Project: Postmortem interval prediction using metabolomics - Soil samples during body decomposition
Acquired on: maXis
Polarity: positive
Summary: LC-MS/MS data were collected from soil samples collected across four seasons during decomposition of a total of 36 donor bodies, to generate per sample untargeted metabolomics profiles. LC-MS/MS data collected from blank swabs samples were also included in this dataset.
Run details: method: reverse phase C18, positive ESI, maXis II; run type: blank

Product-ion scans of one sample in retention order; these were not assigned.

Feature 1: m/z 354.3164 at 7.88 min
77.0123:12 79.0218:11 95.0119:9 111.0517:9 117.0883:12 131.1011:13 184.8900:9 216.9322:11 224.0435:11 233.0354:13 247.2084:9 254.1309:10 261.1950:9 313.2939:14 314.2481:9 331.2697:30 331.3020:94 332.3005:32 333.2942:19 334.3287:12 349.3118:18 354.3113:100

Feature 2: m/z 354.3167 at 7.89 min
117.0589:10 121.0709:15 125.1357:8 131.0869:7 135.0869:9 153.1577:8 202.1718:8 217.0833:7 233.0688:7 245.2319:8 269.2202:15 276.8636:10 292.9796:8 296.2733:7 313.2166:9 313.2867:24 317.2010:9 331.1930:9 331.2982:100 332.2943:19 349.3152:11 354.3170:98

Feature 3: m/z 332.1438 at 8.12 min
149.0626:100 151.8208:8 314.9522:10

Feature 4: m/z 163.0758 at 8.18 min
105.0340:53 163.0743:100

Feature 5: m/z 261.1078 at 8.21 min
260.0864:7 260.1138:8 261.1045:100 261.1347:16

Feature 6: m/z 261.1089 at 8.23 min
261.1055:100

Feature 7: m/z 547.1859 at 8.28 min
167.0921:7 213.0887:4 233.0695:19 233.0922:10 234.0772:6 265.1109:8 337.0212:6 337.1019:100 338.0685:9 338.1105:42 389.3067:8 399.0680:6 477.3197:9 544.3628:6

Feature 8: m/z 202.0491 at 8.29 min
101.0941:20 156.0430:15 183.1419:11 184.1408:16 202.0523:100

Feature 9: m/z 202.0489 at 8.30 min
99.0781:18 202.0461:100

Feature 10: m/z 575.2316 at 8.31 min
163.1486:6 233.0821:7 246.8479:9 258.0294:8 261.0534:9 261.0815:9 261.1134:15 262.0944:10 265.1271:6 337.0056:5 337.1016:74 338.0922:14 338.1249:13 339.1121:10 343.0889:9 365.0388:8 365.0835:11 365.1346:100 366.1351:18 386.9558:7 403.4494:5 433.2403:7

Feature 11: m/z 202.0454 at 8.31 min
200.9680:7 201.1130:11 202.0430:100 202.0918:9 202.2119:3

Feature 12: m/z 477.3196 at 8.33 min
153.0537:15 171.0675:38 233.0630:10 236.1316:16 261.1065:11 272.1366:4 279.1067:9 286.8147:12 337.1117:28 338.0930:14 339.7715:5 359.0301:10 365.0725:9 365.1476:5 436.8291:5 475.3191:6 477.3187:100

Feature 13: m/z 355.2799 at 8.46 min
99.0564:16 115.0809:15 169.1602:8 211.0701:10 222.0586:10 234.0677:8 239.0829:8 240.0671:11 249.1500:11 274.8718:9 331.2977:4 353.0861:18 355.2812:100

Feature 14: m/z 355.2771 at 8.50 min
113.1258:18 272.8006:10 308.9975:15 331.2762:13 353.0874:15 353.1795:23 353.2482:21 355.2798:100

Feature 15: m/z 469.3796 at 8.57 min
113.1379:8 130.0127:11 254.0484:9 283.0819:8 304.0552:5 305.1665:5 305.3000:2 337.1227:7 452.3695:7 461.5167:5 469.3835:100

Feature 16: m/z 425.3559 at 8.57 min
134.0947:27 149.0590:53 180.9786:65 181.9296:58 209.1183:30 293.1216:100 313.2099:41 349.1134:45 349.1935:22 359.1922:45 365.1336:79 408.2659:49 423.1392:56

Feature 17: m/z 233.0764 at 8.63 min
99.0417:11 213.0420:8 233.0786:100

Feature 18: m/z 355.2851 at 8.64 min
243.8472:24 299.0027:33 310.2754:64 331.2888:38 336.3289:100 353.1248:47

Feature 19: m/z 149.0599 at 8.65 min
105.0364:66 149.0581:100

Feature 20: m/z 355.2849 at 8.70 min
191.1702:7 211.2505:8 222.0573:7 295.2093:7 355.2797:100

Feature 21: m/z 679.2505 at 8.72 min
337.1029:46 338.1045:8 365.1339:100 366.1376:21 367.1385:4

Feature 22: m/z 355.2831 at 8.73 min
168.1119:10 222.0656:10 294.1777:12 333.2821:6 349.2917:8 353.1689:12 353.2659:7 353.3349:6 355.2817:100

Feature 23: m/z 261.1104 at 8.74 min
203.0755:8 261.1104:100

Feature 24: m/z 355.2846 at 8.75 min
226.9498:64 339.2286:96 353.1821:100

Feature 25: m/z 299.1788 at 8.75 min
140.0683:12 184.8596:22 184.8922:22 263.2346:25 281.2307:10 299.1817:100

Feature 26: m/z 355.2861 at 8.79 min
165.0787:22 223.0305:58 245.0875:41 295.2088:41 331.2701:74 336.2726:100 353.1698:69 353.2650:69

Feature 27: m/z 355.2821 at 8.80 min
134.9923:9 163.0702:12 222.0692:2 317.2514:8 341.1417:7 353.1469:5 353.1873:7 355.2845:100

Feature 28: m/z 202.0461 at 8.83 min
100.1140:8 106.0611:6 109.0978:7 161.0670:8 202.0494:100

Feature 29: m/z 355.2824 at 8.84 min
195.1417:14 353.0857:13 353.1658:12 353.2369:4 355.2804:100

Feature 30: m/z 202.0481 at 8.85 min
114.0378:6 159.9483:5 162.9078:5 177.9610:11 202.0484:100

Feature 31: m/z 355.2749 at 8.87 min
175.0560:40 213.0747:50 243.2286:100 292.8926:55 295.2577:55 331.3113:88 339.1936:75 353.2655:80

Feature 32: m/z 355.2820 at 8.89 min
81.0065:100 109.0973:79 281.1389:48 310.3147:81 353.1995:50

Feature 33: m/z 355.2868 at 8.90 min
222.0323:94 287.1670:79 320.0812:73 337.3101:100 353.3581:58

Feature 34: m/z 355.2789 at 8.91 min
243.0207:3 254.1064:5 263.0801:7 295.1574:5 297.1835:5 353.2289:6 355.2806:100

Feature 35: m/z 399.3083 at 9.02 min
287.2510:6 291.0975:12 337.0865:6 338.0938:7 379.3138:5 399.3105:100

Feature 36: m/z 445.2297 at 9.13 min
95.0876:18 141.1662:38 156.9842:34 259.0144:15 259.0381:21 315.1026:28 343.1540:19 358.6698:44 428.0363:24 443.2363:26 443.2618:27 443.3268:100

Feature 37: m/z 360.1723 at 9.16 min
105.0114:9 105.0336:22 163.0259:6 163.0717:100 164.0772:10 190.8987:7 278.0854:8 343.1560:5 344.1483:6

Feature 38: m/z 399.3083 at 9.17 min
163.0775:100 279.1131:92 285.1872:38 337.1126:58 338.0860:82 351.2685:48 354.2168:70 379.3144:72 397.2882:96 397.3188:96

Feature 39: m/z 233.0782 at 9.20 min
232.1158:13 233.0026:10 233.0791:100 233.1171:7 233.2754:3

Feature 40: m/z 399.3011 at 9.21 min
81.0677:11 302.8072:4 337.0619:9 337.1075:6 338.9812:4 339.1212:4 354.0078:7 399.3012:100

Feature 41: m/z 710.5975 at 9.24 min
236.1481:33 337.1038:7 365.1346:100 366.1395:39 367.1387:6 472.3611:5 474.3176:4 474.3779:11 475.3862:6 710.5945:68

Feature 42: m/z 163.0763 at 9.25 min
143.9269:12 163.0779:100

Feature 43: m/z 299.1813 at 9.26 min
164.9943:18 253.1629:14 279.2373:11 283.2697:12 299.1832:100

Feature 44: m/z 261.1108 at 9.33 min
233.8988:20 261.1096:100

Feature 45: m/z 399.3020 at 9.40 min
312.0882:5 313.1547:8 337.0823:14 397.1290:17 397.3269:5 397.3645:9 399.3037:100

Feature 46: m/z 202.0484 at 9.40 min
118.0725:100 144.0677:52 174.0441:54 184.1311:85 186.1001:100

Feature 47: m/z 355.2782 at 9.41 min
163.0821:8 222.0580:11 337.2639:4 338.2692:7 339.3448:6 353.2488:5 353.3408:6 355.2771:100

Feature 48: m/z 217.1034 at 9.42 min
109.0876:12 188.0919:11 217.1036:100

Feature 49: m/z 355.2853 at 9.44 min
82.9471:6 222.0536:9 292.1052:8 293.1777:8 353.2084:6 355.2806:100

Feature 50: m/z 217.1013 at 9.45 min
216.0952:21 217.0762:19 217.1084:100 217.1682:4

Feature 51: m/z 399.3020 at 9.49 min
137.1262:7 193.0767:7 235.1045:8 337.0924:7 337.1137:11 343.1770:12 374.1588:9 397.2402:5 397.3031:12 397.3913:3 399.3037:100

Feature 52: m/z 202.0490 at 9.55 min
156.9736:9 202.0517:100

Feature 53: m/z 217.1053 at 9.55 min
151.9236:100

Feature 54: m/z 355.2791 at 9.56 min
159.0345:4 163.1088:14 173.1358:11 235.1278:11 295.2134:8 353.2380:10 355.2796:100

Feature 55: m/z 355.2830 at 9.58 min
207.1246:9 222.0542:4 240.0679:8 268.0063:11 353.1414:7 353.2723:14 355.2803:100

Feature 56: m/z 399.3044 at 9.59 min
109.0562:100 163.0820:77 209.1112:79 262.1273:63 265.0996:96 337.0997:91 339.1101:89 397.2896:95

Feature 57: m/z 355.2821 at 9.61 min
315.0225:45 338.3474:66 353.1021:72 353.2250:100 353.2718:42

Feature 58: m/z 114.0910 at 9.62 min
114.0500:10 114.0908:100 114.2055:3

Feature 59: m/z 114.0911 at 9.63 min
97.2272:11 114.0914:100

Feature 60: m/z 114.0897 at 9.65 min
113.0711:16 114.0311:14 114.0933:100

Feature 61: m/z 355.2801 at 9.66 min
102.0691:8 163.0597:6 298.1723:9 315.1819:6 339.3473:6 353.1880:7 353.2659:5 355.2793:100

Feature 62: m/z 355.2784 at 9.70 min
81.0693:14 170.0935:12 178.9556:9 221.1242:8 227.9984:12 245.0926:13 323.2163:14 337.1231:9 343.7852:5 355.2798:100

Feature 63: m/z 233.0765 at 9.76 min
190.8944:13 233.0783:100
